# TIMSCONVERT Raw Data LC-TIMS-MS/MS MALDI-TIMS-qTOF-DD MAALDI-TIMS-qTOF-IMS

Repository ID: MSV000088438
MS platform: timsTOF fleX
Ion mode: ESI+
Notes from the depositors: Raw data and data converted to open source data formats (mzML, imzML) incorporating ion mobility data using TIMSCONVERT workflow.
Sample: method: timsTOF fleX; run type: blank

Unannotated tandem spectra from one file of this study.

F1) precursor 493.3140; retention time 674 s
105.074 165
113.060 126
123.082 106
127.073 145
134.113 137
156.080 134
167.039 109
215.165 149
235.144 123
345.161 109
472.297 162
487.368 103
493.317 1000
493.320 538

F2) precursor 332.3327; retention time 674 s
95.084 167
109.103 86
145.103 99
240.268 130
332.330 313
332.333 575
332.336 1000

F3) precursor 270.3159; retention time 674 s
102.130 5
186.224 14
186.226 14
270.317 296
270.319 1000

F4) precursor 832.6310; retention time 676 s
99.118 362
113.132 109
125.135 106
133.087 594
133.089 237
133.091 212
133.094 115
142.170 110
284.331 105
309.277 138
781.357 103
832.630 352
832.634 217
832.639 1000

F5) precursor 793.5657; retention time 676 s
101.060 203
123.082 102
716.549 66
717.560 58
717.683 28
774.547 29
791.496 34
791.550 64
791.683 12
793.565 1000
793.574 656

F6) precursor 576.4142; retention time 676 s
121.068 149
145.123 197
148.086 154
165.094 162
479.401 203
496.421 142
496.424 251
559.380 168
559.388 227
560.390 171
576.409 360
576.412 218
576.416 1000
576.420 262

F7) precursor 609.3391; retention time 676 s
105.074 102
248.860 46
297.178 58
609.339 1000
609.346 970

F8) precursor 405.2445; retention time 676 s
103.057 89
119.087 300
119.088 109
134.101 73
196.114 86
196.116 137
390.220 108
390.223 223
390.226 322
390.230 168
391.226 106
391.229 87
405.246 1000
405.249 832

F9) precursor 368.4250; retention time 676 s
368.168 22
368.362 23
368.399 28
368.420 235
368.423 566
368.426 565
368.429 1000
368.435 209
368.766 11

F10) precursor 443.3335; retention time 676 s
121.064 349
136.923 539
136.924 366
136.930 284
154.935 474
154.937 315
199.075 310
270.184 280
361.170 599
380.193 345
397.266 302
398.218 323
409.338 293
443.334 1000

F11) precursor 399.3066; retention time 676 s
111.081 182
117.939 156
123.026 151
131.001 153
131.087 139
133.102 191
142.949 167
158.108 163
195.051 163
343.226 182
357.327 163
399.303 136
399.306 218
399.310 1000

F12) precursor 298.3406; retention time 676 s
103.079 1000
239.235 610
256.299 968
